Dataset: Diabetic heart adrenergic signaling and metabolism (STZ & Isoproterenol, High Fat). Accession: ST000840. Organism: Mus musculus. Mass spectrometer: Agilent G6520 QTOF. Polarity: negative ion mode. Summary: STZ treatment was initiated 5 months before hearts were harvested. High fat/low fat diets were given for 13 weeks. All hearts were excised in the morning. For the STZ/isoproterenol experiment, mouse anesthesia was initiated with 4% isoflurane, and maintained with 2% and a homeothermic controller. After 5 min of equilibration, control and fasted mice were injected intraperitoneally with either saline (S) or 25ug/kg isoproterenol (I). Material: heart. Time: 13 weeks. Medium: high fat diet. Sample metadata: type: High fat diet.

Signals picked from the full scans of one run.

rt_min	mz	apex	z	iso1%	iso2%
1.59	766.510	5.7e4	1	47	14
1.59	774.515	5.3e4	1	51	14
1.62	626.504	1.7e4	1	43	45
1.66	122.959	4.8e3	-	-	-
1.69	345.073	4.5e3	-	-	-
1.71	247.029	4.7e3	1	17	41
1.82	577.318	1.3e4	-	-	-
1.84	575.304	6.9e3	1	38	-
1.87	627.506	8.9e3	-	-	-
1.89	581.319	4.5e3	-	-	-
1.91	554.313	1.6e4	1	33	-
1.91	578.314	1.4e4	-	-	-
1.91	602.299	9.7e3	1	42	89
1.91	626.321	9.2e3	1	41	-
1.91	582.340	7.9e3	1	35	54
1.91	409.218	7.3e3	1	26	-
1.92	556.299	1.5e4	1	32	-
1.92	628.308	8.6e3	1	36	28
1.92	558.306	5.0e3	1	35	-
1.94	580.314	1.1e4	-	-	-
1.94	461.269	6.0e3	-	-	-
1.96	415.287	2.1e4	1	29	-
1.96	530.280	1.0e4	1	31	34
1.96	433.221	5.0e3	1	26	-
1.97	389.252	5.6e3	-	-	-
1.99	995.975	2.6e4	1	22	-
1.99	413.272	1.4e4	-	-	-
1.99	437.243	5.9e3	1	32	55
2.01	59.010	1.6e4	-	-	-
2.01	590.528	1.2e4	1	43	-
2.02	309.208	2.3e4	-	-	-
2.02	327.217	1.7e4	1	26	-
2.02	277.108	1.6e4	-	-	-
2.02	305.233	7.4e3	1	20	-
2.02	307.249	4.8e3	-	-	-
2.04	309.259	8.9e3	-	-	-
2.04	389.248	6.4e3	1	31	-
2.04	618.558	5.9e3	1	48	-
2.05	283.249	2.1e4	-	-	-
2.05	331.248	8.1e3	1	28	-
2.07	336.311	1.7e4	1	30	-
2.07	445.168	1.0e4	-	-	-
2.09	121.033	2.1e4	1	8	-
2.10	279.219	8.7e4	1	21	-
2.10	285.209	9.7e3	1	25	10
2.10	310.212	5.6e3	-	-	-
2.12	281.235	1.5e5	1	19	-
2.12	329.235	1.3e4	1	28	-
2.12	303.218	1.2e4	1	24	-
2.14	255.220	9.0e4	1	17	2
2.14	405.138	1.1e4	1	35	12
2.14	223.017	1.0e4	1	19	13
2.14	641.545	8.5e3	-	-	-
2.14	646.587	7.5e3	1	48	15
2.14	620.573	7.4e3	-	-	-
2.14	239.047	7.0e3	1	25	-
2.14	699.493	4.9e3	-	-	-
2.15	725.507	1.1e4	1	49	-
2.15	297.033	7.4e3	-	-	-
2.15	642.547	7.4e3	-	-	-
2.15	165.031	7.4e3	-	-	-
2.15	650.547	7.0e3	-	-	-
2.15	727.515	6.8e3	1	51	-
2.15	401.308	6.4e3	1	36	-
2.15	846.589	5.5e3	1	60	-
2.17	832.473	5.4e3	1	50	35
2.19	774.515	1.8e5	1	50	14
2.19	766.510	1.4e5	1	46	13
2.19	626.504	4.3e4	-	-	-
2.19	822.548	3.2e4	1	48	-
2.19	391.243	1.5e4	1	24	-
2.19	792.527	1.1e4	1	49	19
2.19	258.061	9.1e3	-	-	-
2.19	796.533	9.0e3	1	53	48
2.19	790.515	7.6e3	-	-	-
2.19	825.546	7.0e3	-	-	-
2.19	389.230	6.4e3	-	-	-
2.19	551.307	5.6e3	-	-	-
2.19	807.585	5.2e3	1	53	48
2.20	279.028	1.2e4	1	15	-
2.20	579.327	8.6e3	1	37	-
2.20	393.252	8.2e3	1	22	28
2.22	703.480	3.5e4	1	46	-
2.22	677.483	3.2e4	-	-	-
2.22	678.502	1.7e4	-	-	-
2.22	577.319	1.2e4	-	-	-
2.24	679.493	3.5e4	-	-	-
2.24	705.488	2.0e4	1	45	30
2.25	682.563	5.8e4	1	47	45
2.25	681.493	1.5e4	-	-	-
2.25	680.506	1.5e4	-	-	-
2.27	629.462	6.9e4	1	36	28
2.29	627.453	8.1e4	1	41	-
2.29	731.510	5.4e3	1	49	48
2.30	677.516	2.4e4	-	-	-
2.32	653.467	2.4e5	1	42	-
2.32	655.475	1.7e5	-	-	-
2.32	656.535	1.0e5	-	-	-
2.32	658.544	3.9e4	1	39	-
2.34	657.526	4.8e4	-	-	-
2.35	955.939	4.4e5	1	19	33
2.35	614.504	2.2e4	1	42	41
2.35	642.533	2.1e4	1	42	38
2.35	982.957	2.1e4	1	23	5
2.35	119.028	1.5e4	1	9	-
2.35	134.886	8.8e3	1	13	36
2.35	668.548	6.0e3	-	-	-
2.35	709.915	5.9e3	1	17	35
2.35	116.921	5.7e3	-	-	-
2.37	441.113	2.2e4	1	31	44
2.37	640.519	1.2e4	-	-	-
2.37	641.531	7.1e3	-	-	-
2.37	211.068	6.3e3	1	22	-
2.37	93.028	5.4e3	-	-	-
2.39	313.084	4.4e4	1	15	36
2.39	264.147	3.7e4	1	17	-
2.40	277.108	2.0e4	1	16	-
2.42	121.033	2.8e4	1	9	-
2.42	552.290	2.1e4	1	32	-
2.42	528.286	1.4e4	1	30	-
2.42	303.218	6.9e3	-	-	-
2.42	59.010	5.4e3	-	-	-
2.42	327.218	4.6e3	1	23	-
2.44	626.322	1.1e5	1	35	39
2.44	580.331	9.4e4	1	31	-
2.44	579.324	3.6e4	-	-	-
2.44	297.229	1.9e4	1	23	-
2.44	504.288	1.7e4	1	31	-
2.44	433.217	1.6e4	1	27	-
2.44	506.304	1.4e4	1	40	-
2.44	283.249	1.2e4	1	21	-
2.44	481.216	1.1e4	1	27	-
2.44	457.216	8.0e3	1	26	-
2.44	295.214	7.8e3	1	22	-
2.44	500.338	7.6e3	1	32	-
2.44	459.232	6.5e3	-	-	-
2.45	554.323	2.9e5	1	28	-
2.45	480.290	5.1e4	1	27	5
2.45	435.233	2.4e4	1	27	-
2.45	1077.658	8.3e3	1	60	52
2.45	269.199	8.2e3	1	19	-
2.45	568.338	8.1e3	1	34	-
2.45	538.329	7.4e3	1	29	-
2.45	152.986	5.6e3	-	-	-
2.47	582.353	3.1e5	1	30	-
2.47	556.304	1.0e5	1	28	-
2.47	584.338	8.9e4	1	28	7
2.47	530.280	8.6e4	1	27	34
2.47	508.320	5.1e4	1	28	5
2.47	437.248	5.1e4	1	24	5
2.47	409.218	4.3e4	1	22	4
2.47	932.565	1.2e4	1	46	15
2.47	463.263	1.2e4	-	-	-
2.47	494.304	1.1e4	1	30	-
2.47	522.335	9.9e3	1	33	9
2.47	1053.626	7.7e3	1	58	47
2.47	464.270	7.1e3	1	37	-
2.47	960.595	7.0e3	1	45	18
2.47	904.534	5.3e3	1	51	16
2.47	946.580	4.6e3	1	51	-
2.49	558.309	9.2e4	1	28	32
2.49	134.039	8.3e3	-	-	-
2.49	241.168	6.2e3	1	21	-
2.49	1081.655	5.4e3	1	53	46
2.49	241.071	4.9e3	-	-	-
2.50	277.046	5.7e3	1	15	-
2.55	111.013	1.9e4	-	-	-
2.59	187.123	5.0e3	-	-	-
2.78	489.257	7.1e3	1	31	9
2.80	279.025	6.8e4	1	12	34
2.83	243.049	5.1e4	1	11	2
2.85	110.018	4.8e3	-	-	-
2.88	582.214	1.6e4	1	31	44
2.90	524.257	3.5e5	1	29	16
2.90	327.217	1.3e4	1	31	-
2.90	528.285	8.8e3	1	25	-
2.90	1049.525	6.8e3	1	65	41
2.92	473.263	6.8e3	-	-	-
2.93	421.209	1.0e6	1	24	8
2.93	500.257	1.1e5	1	28	9
2.93	303.218	6.2e3	1	22	-
2.93	207.058	5.3e3	-	-	-
2.93	558.215	4.9e3	-	-	-
2.93	479.164	4.6e3	1	30	41
2.97	462.279	2.8e4	1	28	-
2.98	121.022	5.0e3	-	-	-
3.00	436.264	4.3e4	1	24	-
3.00	368.960	3.3e4	1	9	-
3.00	412.948	5.2e3	-	-	-
3.02	478.274	9.0e4	1	26	-
3.02	476.258	4.6e4	1	27	-
3.03	464.294	2.8e4	1	26	-
3.03	283.250	1.0e4	1	19	-
3.03	536.228	4.8e3	1	51	-
3.05	480.289	1.9e5	1	26	5
3.07	452.259	6.2e4	1	23	5
3.07	293.165	2.4e4	1	17	7
3.07	538.243	9.9e3	1	26	43
3.07	163.051	6.5e3	-	-	-
3.08	309.160	8.3e3	1	20	-
3.10	353.187	6.3e3	1	17	-
3.12	279.146	4.7e3	1	24	-
3.18	265.134	5.6e4	1	14	5
3.20	339.184	3.4e4	1	22	7
3.23	239.055	5.9e3	1	17	-
3.27	325.169	9.9e4	1	20	7
3.27	465.285	5.6e4	1	31	11
3.28	207.127	1.1e4	1	16	-
3.33	311.154	9.9e4	1	20	6
3.33	134.039	2.3e4	1	9	-
3.33	309.131	7.0e3	1	20	-
3.41	297.138	3.2e4	1	18	7
3.41	390.250	1.8e4	1	29	10
3.45	388.234	1.1e4	1	27	-
3.45	405.138	7.4e3	1	38	-
3.45	814.506	6.2e3	-	-	-
3.48	864.506	3.7e4	1	55	48
3.48	860.513	5.3e3	-	-	-
3.50	888.542	4.0e4	1	58	59
3.50	386.219	1.2e4	1	24	-
3.55	867.507	9.2e3	-	-	-
3.55	362.220	8.0e3	-	-	-
3.56	242.065	6.6e3	-	-	-
3.65	355.248	5.7e4	1	26	-
3.66	357.263	4.3e4	1	25	-
3.73	327.218	2.1e6	1	26	-
3.73	359.279	1.5e4	1	28	-
3.73	817.481	1.0e4	1	51	-
3.75	363.195	1.6e4	1	28	-
3.75	367.218	5.8e3	1	26	-
3.75	285.243	5.7e3	1	24	-
3.76	329.234	1.2e6	1	25	-
3.76	331.250	8.6e5	1	25	-
3.76	365.202	1.1e4	1	26	-
3.76	507.276	9.4e3	1	33	-
3.78	333.262	7.2e4	1	20	-
3.78	325.202	8.6e3	1	29	-
3.78	509.290	5.0e3	1	33	-
3.80	130.079	6.3e4	1	8	1
3.86	259.231	5.3e3	1	27	-
3.88	303.219	2.2e6	1	23	-
3.88	305.234	7.1e5	1	21	-
3.90	483.277	9.5e3	1	30	-
3.91	307.251	6.7e5	1	21	-
3.91	335.280	1.5e4	1	27	-
3.93	339.193	8.6e3	1	25	-
3.95	301.203	5.3e4	1	24	-
3.95	793.485	1.5e4	1	54	-
3.96	309.266	4.6e5	1	22	-
3.96	1108.758	7.3e3	-	-	-
3.96	293.234	7.2e3	1	28	-
3.99	295.250	3.9e4	1	23	-
3.99	377.219	9.0e3	-	-	-
4.01	1110.772	1.1e4	1	67	-
4.03	281.236	6.8e6	1	21	-
4.03	742.511	1.3e4	1	53	16
4.03	323.279	6.5e3	1	28	-
4.03	1109.762	5.8e3	-	-	-
4.03	585.464	5.4e3	1	40	-
4.04	461.293	1.2e4	1	33	-
4.04	1086.772	1.1e4	1	59	-
4.04	583.449	8.1e3	1	42	-
4.04	804.525	6.6e3	1	52	-
4.06	186.997	1.4e4	1	11	-
4.06	1062.773	1.0e4	1	64	-
4.06	737.508	4.8e3	1	52	-
4.08	279.220	7.3e6	1	21	-
4.08	750.518	2.1e4	1	52	16
4.08	179.046	1.4e4	1	9	-
4.08	777.534	8.3e3	1	37	13
4.08	790.509	6.4e3	-	-	-
4.09	283.251	1.2e6	1	20	2
4.09	769.476	4.4e4	1	47	13
4.09	792.525	1.3e4	-	-	-
4.09	459.278	1.3e4	1	31	-
4.09	375.207	5.7e3	1	31	-
4.09	581.433	5.1e3	1	39	-
4.11	215.022	4.3e4	1	8	37
4.11	1060.760	1.1e4	1	74	-
4.11	1084.759	1.0e4	1	72	-
4.13	277.205	3.5e5	1	20	-
4.13	269.236	4.7e4	1	20	-
4.13	267.220	3.8e4	1	21	-
4.13	816.504	1.3e4	1	54	49
4.13	820.496	5.0e3	-	-	-
4.16	351.206	6.3e3	1	29	17
4.18	255.221	3.4e6	1	19	2
4.18	337.297	5.2e4	1	26	4
4.18	819.493	1.1e4	-	-	-
4.18	275.188	4.5e3	1	29	-
4.19	253.206	5.4e5	1	17	-
4.19	1176.199	7.9e3	1	38	10
4.19	265.206	5.0e3	-	-	-
4.23	311.280	2.8e4	1	23	-
4.23	343.213	7.0e3	1	31	-
4.23	113.017	5.2e3	-	-	-
4.24	251.190	1.2e5	1	18	-
4.24	249.174	2.1e4	1	19	-
4.24	295.216	2.0e4	1	21	-
4.24	181.061	6.7e3	1	9	-
4.26	241.205	3.3e4	1	18	-
4.28	296.122	9.2e3	1	20	-
4.28	239.189	5.6e3	1	17	-
4.33	405.139	1.0e4	-	-	-
4.34	227.190	2.2e5	1	15	2
4.38	225.175	9.4e4	1	16	-
4.38	319.214	1.5e4	1	21	-
4.38	293.199	4.6e3	-	-	-
4.39	237.174	1.0e4	1	17	-
4.39	269.202	9.6e3	1	18	-
4.41	511.283	5.9e3	1	30	-
4.43	509.269	1.5e4	1	27	-
4.43	166.020	6.0e3	-	-	-
4.44	367.090	1.3e4	-	-	-
4.46	116.065	5.0e5	1	6	1
4.46	310.112	1.4e4	1	17	6
4.46	921.602	5.7e3	-	-	-
4.48	223.159	4.4e4	1	16	-
4.49	267.185	1.0e4	1	22	-
4.51	213.175	5.7e3	1	18	-
4.53	507.253	1.5e4	1	32	-
4.54	152.035	6.6e3	-	-	-
4.62	483.254	1.2e4	1	30	-
4.66	243.184	7.1e3	1	20	-
4.69	241.169	1.8e4	1	18	-
4.69	295.215	1.6e4	-	-	-
4.71	199.160	4.5e4	1	14	2
4.72	841.523	2.2e4	-	-	-
4.72	297.230	8.8e3	1	18	-
4.81	840.520	4.0e4	-	-	-
4.81	239.153	2.0e4	1	20	-
4.81	197.144	1.3e4	-	-	-
4.82	365.327	9.9e3	-	-	-
4.84	164.062	2.8e4	1	12	-
4.86	135.023	6.4e4	1	8	1
4.86	188.011	1.1e4	-	-	-
4.87	203.072	1.3e4	-	-	-
4.89	935.592	4.1e4	1	56	-
4.91	339.312	7.9e3	1	26	6
4.99	293.163	1.8e4	1	19	-
5.01	864.546	3.5e4	1	55	-
5.02	364.215	6.2e3	-	-	-
5.07	215.154	1.1e4	1	17	-
5.11	978.944	6.3e3	-	-	-
5.12	299.074	6.5e3	-	-	-
5.14	284.103	5.4e3	-	-	-
5.16	88.035	5.9e4	-	-	-
5.21	283.100	4.3e4	-	-	-
5.21	213.138	1.3e4	1	16	-
5.22	148.035	8.8e3	1	14	-
5.24	171.129	1.4e4	1	11	-
5.24	472.159	1.1e4	-	-	-
5.26	771.489	1.5e4	1	47	14
5.27	130.054	5.5e4	1	7	-
5.30	937.601	9.7e3	-	-	-
5.32	112.044	1.0e4	-	-	-
5.39	911.592	1.7e4	1	55	-
5.50	420.107	1.1e4	-	-	-
5.52	114.049	1.4e4	-	-	-
5.59	267.061	3.1e5	-	-	-
5.59	787.482	1.1e4	-	-	-
5.59	269.066	6.3e3	1	13	-
5.62	303.036	1.4e4	1	14	38
5.64	157.114	4.6e4	1	12	-
5.64	786.479	2.1e4	-	-	-
5.65	268.063	3.8e4	-	-	-
5.67	291.153	1.9e4	1	15	-
5.74	135.023	4.4e4	-	-	-
5.74	428.161	1.7e4	-	-	-
5.79	221.070	8.0e3	-	-	-
5.79	464.136	4.7e3	-	-	-
5.80	887.592	5.1e3	-	-	-
5.80	486.118	4.7e3	1	30	-
5.82	325.017	9.4e3	-	-	-
5.84	187.123	9.0e3	1	13	-
5.90	848.550	5.3e3	-	-	-
5.92	220.107	7.4e3	-	-	-
5.98	179.046	1.2e4	-	-	-
6.02	59.010	5.6e3	-	-	-
6.07	146.073	2.2e4	-	-	-
6.08	842.526	2.6e4	-	-	-
6.08	196.064	6.2e3	-	-	-
6.22	143.099	4.8e3	-	-	-
6.23	843.530	1.2e4	-	-	-
6.30	816.537	3.9e4	1	51	-
6.32	792.504	2.3e4	-	-	-
6.33	795.502	5.1e3	-	-	-
6.35	818.524	3.1e4	-	-	-
6.42	819.525	1.4e4	1	53	21
6.42	794.503	1.0e4	-	-	-
6.42	770.484	5.8e3	-	-	-
6.48	793.507	1.1e4	-	-	-
6.48	845.552	8.2e3	-	-	-
6.52	697.454	4.7e3	-	-	-
6.58	379.069	6.8e3	1	16	-
6.61	377.069	1.6e4	-	-	-
6.61	844.538	1.2e4	-	-	-
6.71	745.475	5.7e4	-	-	-
6.76	746.478	2.5e4	-	-	-
6.81	747.480	7.9e3	1	31	11
